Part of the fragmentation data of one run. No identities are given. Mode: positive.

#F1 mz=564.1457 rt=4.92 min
BEGIN PEAKS
564.1447, 1000
562.1498, 43
507.1362, 35
506.1367, 203
505.1314, 654
503.1323, 38
447.1220, 21
446.1193, 46
END PEAKS

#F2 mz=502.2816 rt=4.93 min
BEGIN PEAKS
502.2799, 594
487.2556, 40
212.1369, 147
212.1020, 43
211.1341, 916
211.0969, 208
210.1259, 74
198.1216, 121
197.1176, 1000
196.1114, 167
END PEAKS

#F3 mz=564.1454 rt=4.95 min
BEGIN PEAKS
564.1436, 1000
562.1481, 43
507.1369, 44
506.1358, 264
505.1313, 720
503.1378, 30
446.1165, 45
END PEAKS

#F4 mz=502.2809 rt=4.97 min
BEGIN PEAKS
212.1006, 170
211.1343, 52
211.0975, 1000
210.0909, 80
184.0861, 77
183.1023, 155
END PEAKS

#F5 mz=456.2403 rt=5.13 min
BEGIN PEAKS
184.1055, 118
183.1022, 1000
182.0956, 113
147.1199, 45
145.1000, 43
END PEAKS

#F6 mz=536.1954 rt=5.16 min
BEGIN PEAKS
481.2493, 120
264.0574, 52
263.0612, 341
262.0517, 56
184.1054, 66
183.1021, 1000
182.0970, 118
END PEAKS

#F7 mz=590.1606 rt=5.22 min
BEGIN PEAKS
590.1605, 1000
588.1635, 52
533.1530, 31
532.1509, 161
531.1470, 528
529.1533, 38
472.1349, 31
END PEAKS

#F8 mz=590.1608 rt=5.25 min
BEGIN PEAKS
590.1601, 1000
588.1642, 52
533.1536, 35
532.1505, 177
531.1469, 573
529.1519, 37
472.1334, 35
END PEAKS

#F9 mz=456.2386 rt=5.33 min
BEGIN PEAKS
184.1060, 123
183.1023, 1000
182.0956, 123
END PEAKS

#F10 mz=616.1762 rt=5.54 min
BEGIN PEAKS
616.1758, 1000
614.1797, 62
559.1694, 25
558.1661, 164
557.1636, 460
555.1660, 28
498.1488, 30
END PEAKS

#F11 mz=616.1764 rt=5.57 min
BEGIN PEAKS
616.1758, 1000
614.1810, 57
559.1681, 33
558.1668, 159
557.1627, 462
555.1670, 27
498.1490, 31
END PEAKS

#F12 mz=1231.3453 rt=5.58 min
BEGIN PEAKS
1231.3447, 601
1229.3527, 70
618.1674, 32
617.1793, 121
616.1724, 635
615.1691, 1000
614.1755, 53
613.1708, 64
597.1642, 44
572.1774, 62
571.1787, 204
569.1754, 34
498.1563, 59
211.1414, 33
204.0869, 31
END PEAKS

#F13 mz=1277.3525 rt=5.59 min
BEGIN PEAKS
1233.3502, 232
1232.3463, 598
1231.3427, 788
1230.3499, 77
1229.3492, 72
1213.3350, 33
679.1336, 30
618.1791, 39
617.1790, 158
616.1724, 590
615.1700, 1000
613.1647, 116
597.1567, 59
572.1807, 80
571.1761, 179
499.1508, 57
498.1497, 49
283.1422, 33
258.1021, 31
204.0851, 55
198.0891, 31
END PEAKS

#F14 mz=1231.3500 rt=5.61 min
BEGIN PEAKS
1231.3455, 628
1229.3506, 69
1104.4183, 39
885.3660, 41
617.1756, 147
616.1740, 680
615.2612, 44
615.1699, 1000
614.1823, 86
613.1681, 48
604.3729, 41
597.1545, 72
572.1838, 114
571.1796, 254
560.1458, 42
359.1043, 50
240.1374, 45
211.1389, 67
204.0873, 56
171.0614, 41
138.0551, 68
129.1007, 68
END PEAKS

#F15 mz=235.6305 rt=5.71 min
BEGIN PEAKS
200.1094, 30
198.1240, 160
197.1183, 363
184.1086, 174
183.1027, 1000
182.0971, 121
181.0869, 57
169.0942, 35
166.0799, 88
150.9600, 31
131.0716, 62
104.0603, 45
END PEAKS

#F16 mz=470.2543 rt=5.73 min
BEGIN PEAKS
198.1210, 125
197.1179, 1000
196.1116, 115
183.1028, 82
END PEAKS

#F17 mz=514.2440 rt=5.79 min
BEGIN PEAKS
512.3516, 73
386.1703, 72
276.1519, 108
275.1458, 258
274.1416, 803
256.1422, 64
242.1103, 165
241.1085, 950
231.0789, 72
226.1156, 173
225.1145, 789
224.1077, 68
211.1311, 104
199.0959, 1000
198.0921, 164
193.0695, 77
177.0741, 70
173.1314, 71
164.0708, 367
162.1158, 69
159.0665, 78
148.0736, 172
END PEAKS

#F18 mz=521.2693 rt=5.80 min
BEGIN PEAKS
521.2672, 296
519.3707, 115
465.2523, 111
464.2614, 84
459.2629, 70
447.2458, 198
409.1829, 110
247.0345, 74
234.0810, 75
233.0754, 337
232.0796, 181
231.0788, 1000
203.0464, 323
189.0292, 92
184.0751, 87
175.1470, 75
158.0287, 93
157.0452, 79
139.0371, 69
133.1071, 118
112.0251, 87
100.0197, 264
END PEAKS

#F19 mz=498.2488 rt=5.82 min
BEGIN PEAKS
226.1161, 107
225.1131, 1000
224.1076, 76
184.0853, 110
183.1028, 319
182.0958, 40
END PEAKS

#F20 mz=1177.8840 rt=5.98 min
BEGIN PEAKS
786.5958, 38
785.5920, 85
376.2942, 31
375.2900, 130
358.2812, 250
357.2788, 1000
339.2687, 67
END PEAKS

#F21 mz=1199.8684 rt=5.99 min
BEGIN PEAKS
808.5844, 55
807.5778, 99
473.2337, 49
434.3002, 59
433.2919, 189
416.2865, 265
415.2809, 1000
414.2711, 95
413.2662, 388
END PEAKS

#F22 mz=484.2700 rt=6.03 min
BEGIN PEAKS
484.2696, 708
469.2463, 56
212.1377, 177
211.1337, 996
210.1276, 72
198.1211, 152
197.1181, 1000
196.1114, 95
END PEAKS

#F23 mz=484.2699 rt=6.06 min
BEGIN PEAKS
484.2697, 682
469.2467, 53
212.1378, 168
211.1336, 929
210.1275, 99
198.1216, 148
197.1180, 1000
196.1118, 133
END PEAKS

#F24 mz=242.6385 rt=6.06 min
BEGIN PEAKS
211.1351, 86
198.1210, 206
197.1176, 1000
196.1125, 203
183.1053, 41
182.0961, 48
181.0864, 43
166.0784, 37
163.0622, 57
END PEAKS

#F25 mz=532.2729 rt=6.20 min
BEGIN PEAKS
441.2850, 33
440.2816, 64
212.1371, 173
211.1338, 1000
210.1288, 124
197.1181, 284
196.1124, 50
END PEAKS

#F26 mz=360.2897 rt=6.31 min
BEGIN PEAKS
360.2899, 1000
322.2814, 58
314.1998, 46
311.0909, 49
296.8612, 49
280.2682, 61
268.8489, 50
263.2577, 109
247.9272, 45
243.2169, 47
232.1389, 48
227.8986, 49
221.2295, 58
175.1469, 86
175.0813, 61
174.9697, 50
164.9732, 58
164.1036, 48
161.1290, 48
147.0846, 52
137.0946, 55
131.0849, 77
END PEAKS

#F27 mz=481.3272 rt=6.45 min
BEGIN PEAKS
481.3278, 1000
478.3306, 104
465.1993, 56
417.3035, 41
374.3149, 42
327.7531, 54
318.2454, 42
317.3169, 53
307.0517, 44
253.0894, 41
225.1096, 48
214.0756, 40
207.1113, 41
199.1407, 52
197.1144, 90
184.0723, 88
181.0082, 40
151.0224, 54
149.0954, 48
145.1001, 101
144.1017, 41
133.9717, 46
END PEAKS

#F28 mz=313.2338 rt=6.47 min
BEGIN PEAKS
313.2333, 1000
306.8600, 55
298.3211, 58
287.8589, 62
280.2625, 57
268.2953, 168
266.0649, 71
253.1602, 85
239.0548, 69
211.0982, 71
209.0297, 53
190.9649, 78
173.8894, 64
165.0926, 81
159.1256, 55
149.0589, 114
142.0494, 53
131.0861, 70
117.0732, 68
114.0888, 52
105.0717, 71
91.0526, 74
END PEAKS

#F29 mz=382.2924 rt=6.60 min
BEGIN PEAKS
382.2919, 1000
380.3063, 34
368.2489, 47
342.3028, 40
334.3398, 49
333.3261, 102
331.2150, 34
319.2975, 34
299.0790, 34
284.0824, 38
283.0966, 36
267.8494, 36
244.9273, 33
230.0874, 38
216.0881, 37
199.1574, 35
184.0723, 32
183.1064, 39
183.0294, 34
132.9589, 33
131.0868, 31
93.0718, 46
END PEAKS

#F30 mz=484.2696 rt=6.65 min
BEGIN PEAKS
198.1215, 133
197.1178, 1000
196.1116, 100
183.1013, 32
END PEAKS

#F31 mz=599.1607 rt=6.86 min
BEGIN PEAKS
599.1630, 1000
597.2744, 125
586.1323, 155
585.1354, 81
581.1554, 78
566.1284, 76
543.1395, 140
542.1462, 189
541.1425, 494
540.1473, 300
539.1384, 752
529.1365, 254
528.1373, 403
527.1355, 449
526.1370, 889
525.1345, 116
523.1302, 122
521.1275, 139
508.1270, 110
469.1137, 79
467.1201, 126
319.2241, 165
END PEAKS

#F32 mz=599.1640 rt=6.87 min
BEGIN PEAKS
599.1627, 796
597.2604, 151
586.1398, 110
584.1400, 201
542.1452, 167
541.1364, 526
540.1423, 558
539.1395, 907
530.1328, 125
528.1327, 449
527.1340, 272
526.1355, 1000
525.1273, 112
523.1422, 130
521.1312, 153
510.1200, 114
480.1227, 108
469.1055, 104
467.1180, 244
320.2275, 166
319.2232, 341
301.1432, 131
END PEAKS

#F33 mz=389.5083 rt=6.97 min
BEGIN PEAKS
387.2275, 616
376.9402, 650
344.1500, 559
276.8987, 503
259.2090, 514
250.9733, 497
233.0287, 520
229.0671, 571
211.1375, 768
209.1243, 576
197.0491, 593
178.0888, 650
148.9876, 497
147.1180, 497
138.1091, 638
133.9756, 1000
120.0054, 514
115.9646, 683
113.0635, 503
110.0673, 576
107.0854, 672
106.0507, 554
END PEAKS

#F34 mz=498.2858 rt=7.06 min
BEGIN PEAKS
498.2854, 344
212.1375, 170
211.1339, 1000
210.1280, 65
198.1213, 69
197.1184, 462
196.1116, 42
END PEAKS

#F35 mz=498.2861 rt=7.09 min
BEGIN PEAKS
498.2852, 322
212.1374, 157
211.1337, 1000
210.1274, 97
198.1219, 66
197.1181, 491
196.1121, 57
END PEAKS

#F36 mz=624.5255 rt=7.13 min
BEGIN PEAKS
622.0294, 1000
558.0182, 44
540.0077, 129
477.9894, 48
475.9931, 32
393.9726, 34
END PEAKS

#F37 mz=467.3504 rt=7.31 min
BEGIN PEAKS
467.3521, 153
465.3676, 47
448.3174, 99
392.2926, 70
386.2481, 39
313.3266, 62
312.3254, 244
295.3147, 200
294.3159, 1000
287.2378, 59
269.2286, 66
203.1866, 44
197.1116, 37
182.0802, 137
171.1170, 51
165.0556, 135
155.0107, 94
145.0992, 68
137.0752, 69
136.0744, 290
119.0863, 37
98.9809, 41
END PEAKS

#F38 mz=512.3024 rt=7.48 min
BEGIN PEAKS
510.3860, 132
468.3451, 73
386.1878, 63
341.3095, 101
327.9621, 64
241.8866, 68
225.8873, 67
212.1369, 131
211.1330, 1000
210.1274, 162
205.0239, 87
198.1189, 74
197.1175, 338
196.1109, 82
191.0475, 67
184.0718, 437
182.0855, 73
177.0215, 69
175.0135, 64
133.0694, 68
124.9980, 160
104.1046, 257
END PEAKS

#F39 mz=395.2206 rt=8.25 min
BEGIN PEAKS
367.2009, 265
331.1768, 203
313.1652, 248
209.0813, 183
203.0222, 254
199.0251, 223
190.9996, 312
189.0067, 1000
185.0075, 310
184.9900, 221
181.0530, 275
177.0043, 582
174.9904, 984
173.0102, 478
170.9982, 286
167.0346, 260
158.9945, 186
156.9786, 263
148.9610, 200
142.9998, 152
130.9987, 321
116.9717, 294
END PEAKS

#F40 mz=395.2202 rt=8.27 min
BEGIN PEAKS
203.0229, 308
199.0275, 222
195.0679, 210
191.0184, 464
191.0047, 426
189.0050, 1000
187.0073, 172
185.0109, 295
181.0515, 162
177.0043, 361
174.9909, 992
173.0109, 320
170.9952, 240
167.0393, 160
161.0103, 211
158.9925, 187
156.9794, 226
151.0033, 155
148.9614, 348
143.0003, 202
131.0000, 344
116.9687, 198
END PEAKS

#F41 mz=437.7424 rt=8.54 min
BEGIN PEAKS
236.1025, 88
235.0967, 501
234.0911, 99
212.1362, 169
211.1341, 1000
210.1285, 121
END PEAKS

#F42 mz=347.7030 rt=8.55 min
BEGIN PEAKS
212.1353, 123
211.1338, 439
210.1272, 133
199.1189, 31
198.1178, 117
197.1180, 1000
196.1115, 218
END PEAKS

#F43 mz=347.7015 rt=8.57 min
BEGIN PEAKS
340.1833, 31
340.1520, 77
329.2012, 45
212.1412, 87
211.8689, 34
211.1338, 418
210.1258, 86
199.1253, 55
198.1729, 30
198.1279, 101
197.1180, 1000
196.1110, 223
195.1041, 40
131.0036, 33
END PEAKS

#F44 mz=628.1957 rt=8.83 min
BEGIN PEAKS
373.0827, 242
371.1023, 173
359.0266, 350
357.0686, 226
356.0710, 427
355.0704, 1000
303.0172, 100
301.0613, 131
300.0631, 181
299.0611, 744
297.0822, 104
287.0014, 100
286.0090, 103
285.0119, 515
281.0509, 115
268.9825, 105
267.9985, 91
267.0023, 286
225.0424, 384
224.0612, 134
223.0648, 908
167.0577, 156
END PEAKS

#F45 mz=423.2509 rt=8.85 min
BEGIN PEAKS
395.2256, 178
359.2114, 241
343.1932, 151
339.1732, 184
203.0226, 331
199.0300, 257
195.0659, 369
191.0043, 189
189.0059, 912
185.0051, 158
181.0525, 222
177.0051, 395
176.9838, 173
174.9889, 1000
173.0085, 264
170.9956, 344
158.9910, 201
157.0139, 149
155.0361, 158
150.9565, 242
145.0159, 205
116.9829, 203
END PEAKS

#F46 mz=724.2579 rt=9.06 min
BEGIN PEAKS
686.2366, 127
685.2312, 423
684.2350, 270
683.2317, 1000
667.2064, 58
101.0698, 62
END PEAKS

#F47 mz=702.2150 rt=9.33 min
BEGIN PEAKS
431.0868, 125
430.0940, 160
429.0851, 256
373.0891, 167
372.1057, 139
371.0955, 211
360.0266, 249
359.0263, 596
357.0659, 276
356.0724, 399
355.0711, 1000
341.0214, 208
303.0217, 119
300.0589, 127
299.0623, 952
286.0088, 115
285.0085, 394
281.0491, 255
267.0020, 112
225.0405, 300
223.0635, 511
167.0557, 136
END PEAKS

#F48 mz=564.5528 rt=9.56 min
BEGIN PEAKS
564.5502, 1000
562.5350, 11
561.4086, 10
558.4046, 10
549.5018, 9
549.4073, 10
518.5293, 9
396.9106, 9
344.0770, 8
342.3215, 8
310.3137, 42
300.2917, 30
292.2936, 12
291.1237, 9
284.2900, 10
283.2811, 9
282.2824, 63
264.2679, 31
250.1788, 8
228.1408, 9
111.0816, 9
95.0896, 10
END PEAKS

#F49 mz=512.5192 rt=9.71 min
BEGIN PEAKS
512.5197, 1000
510.5132, 14
492.4840, 15
449.8060, 20
375.3688, 14
371.7831, 16
269.3042, 15
258.1840, 15
254.1926, 15
233.1219, 17
229.0089, 15
227.1035, 16
179.0703, 15
168.9259, 14
162.9088, 17
160.9480, 14
144.0270, 17
142.9390, 219
132.0878, 21
END PEAKS

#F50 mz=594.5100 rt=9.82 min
BEGIN PEAKS
594.5076, 1000
591.5700, 73
577.4322, 41
449.2990, 35
428.2940, 45
412.3236, 41
405.3093, 35
399.3293, 35
354.3365, 36
310.3064, 42
298.2787, 44
177.1612, 47
175.0112, 47
149.1347, 72
145.1014, 49
END PEAKS

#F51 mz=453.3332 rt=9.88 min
BEGIN PEAKS
453.3368, 175
450.3704, 62
434.2000, 57
430.2984, 51
369.1122, 53
337.1192, 78
327.2186, 50
317.3013, 60
292.8705, 61
288.8018, 75
274.7860, 56
218.8616, 80
213.1183, 70
188.0418, 101
187.0359, 1000
115.0769, 60
113.0002, 48
101.0603, 51
END PEAKS

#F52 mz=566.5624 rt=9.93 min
BEGIN PEAKS
566.5665, 1000
564.5508, 112
563.4536, 16
550.5165, 33
429.3306, 17
340.3177, 15
326.2721, 17
325.8778, 17
311.3091, 39
310.3080, 19
300.3005, 22
283.2729, 24
282.2800, 39
280.2678, 20
252.2740, 23
247.0072, 19
228.9192, 16
198.1210, 15
178.9025, 16
170.0723, 16
158.9606, 15
135.1241, 17
END PEAKS

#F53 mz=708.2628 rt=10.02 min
BEGIN PEAKS
708.2571, 52
687.2446, 48
685.2480, 64
671.2133, 37
670.2332, 143
669.2327, 474
668.7452, 31
668.2409, 468
667.2390, 1000
653.1986, 34
652.2149, 46
651.2094, 86
433.1218, 70
383.0838, 33
333.0700, 36
END PEAKS

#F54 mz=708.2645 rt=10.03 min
BEGIN PEAKS
708.2589, 42
686.2527, 37
685.2477, 71
671.2087, 49
670.2297, 97
669.2375, 526
668.2401, 381
667.7367, 41
667.2372, 1000
653.2067, 36
652.2067, 57
651.2053, 120
435.1302, 39
433.1184, 31
333.0659, 33
END PEAKS

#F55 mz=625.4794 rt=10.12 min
BEGIN PEAKS
625.4798, 243
623.4637, 54
623.0318, 555
622.0296, 1000
558.0156, 54
541.0121, 74
540.0013, 123
478.9898, 34
477.9884, 78
455.9858, 45
415.9779, 35
393.9746, 64
332.2211, 31
308.9394, 35
289.9409, 33
247.9306, 31
233.1484, 32
END PEAKS

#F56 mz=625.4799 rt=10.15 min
BEGIN PEAKS
625.4791, 206
623.4606, 77
623.0336, 606
622.0298, 1000
558.0142, 71
541.0112, 67
540.0064, 192
477.9892, 51
455.9905, 51
332.2348, 41
END PEAKS

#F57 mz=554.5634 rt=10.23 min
BEGIN PEAKS
554.5618, 1000
552.5455, 178
485.3560, 33
374.1273, 34
312.2573, 29
300.2867, 43
286.2309, 30
282.2772, 41
268.9947, 37
233.9065, 45
223.8843, 32
197.1154, 36
148.9619, 40
135.1139, 29
121.1016, 44
119.0095, 53
95.0878, 34
END PEAKS

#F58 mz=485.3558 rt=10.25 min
BEGIN PEAKS
485.3582, 947
482.4375, 266
411.3204, 409
379.8025, 266
344.1770, 248
265.9178, 350
229.1910, 325
223.9969, 238
197.1188, 566
149.1271, 254
120.0083, 245
119.0075, 1000
END PEAKS

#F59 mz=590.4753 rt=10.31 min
BEGIN PEAKS
590.4730, 1000
587.4620, 43
577.4507, 58
374.8437, 43
348.2516, 130
308.2825, 44
294.1345, 50
265.2048, 48
242.8461, 42
233.2274, 55
217.1405, 63
188.9455, 42
171.0441, 43
135.1140, 48
128.1048, 42
END PEAKS

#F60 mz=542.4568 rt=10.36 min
BEGIN PEAKS
542.4570, 1000
540.5488, 443
524.4427, 69
411.2150, 31
403.0242, 36
374.2275, 30
374.1731, 35
316.3084, 34
283.2914, 39
266.2815, 35
264.2679, 37
254.2851, 30
242.8522, 34
241.1565, 32
210.0800, 31
205.0990, 44
166.0830, 41
142.9398, 77
140.0680, 55
135.0054, 32
97.1322, 30
93.0695, 42
END PEAKS

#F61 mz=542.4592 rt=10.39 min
BEGIN PEAKS
542.4622, 259
540.5520, 1000
540.4916, 52
539.5422, 58
498.3861, 52
426.4106, 62
290.9472, 50
288.9772, 50
280.2686, 61
275.1070, 61
249.9256, 64
222.0270, 72
211.0960, 48
209.1104, 56
206.8954, 81
190.8963, 69
176.0676, 70
162.0465, 51
117.0723, 73
END PEAKS

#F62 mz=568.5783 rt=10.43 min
BEGIN PEAKS
568.5811, 1000
566.5729, 154
552.5358, 32
500.3759, 70
499.3811, 80
466.4289, 30
323.9113, 29
310.3079, 48
301.2919, 34
300.2909, 78
282.2816, 69
264.2769, 59
231.1073, 31
231.0338, 34
225.2578, 30
184.9827, 31
184.8814, 39
183.0495, 33
176.0676, 47
175.0340, 33
160.0313, 52
133.0225, 42
END PEAKS

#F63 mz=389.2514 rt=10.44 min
BEGIN PEAKS
389.2475, 1000
387.2714, 140
387.2354, 254
298.0403, 63
231.1182, 57
225.0447, 56
220.1214, 55
216.9218, 55
207.0371, 54
177.0241, 61
176.1013, 65
148.9839, 61
125.9892, 57
101.0738, 64
82.9404, 56
END PEAKS

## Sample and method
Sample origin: Mus musculus
MS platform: impact
Material: caecum tissue
Method: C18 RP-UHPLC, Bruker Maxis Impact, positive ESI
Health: healthy
Extract: methanol-water (1:1)
Study: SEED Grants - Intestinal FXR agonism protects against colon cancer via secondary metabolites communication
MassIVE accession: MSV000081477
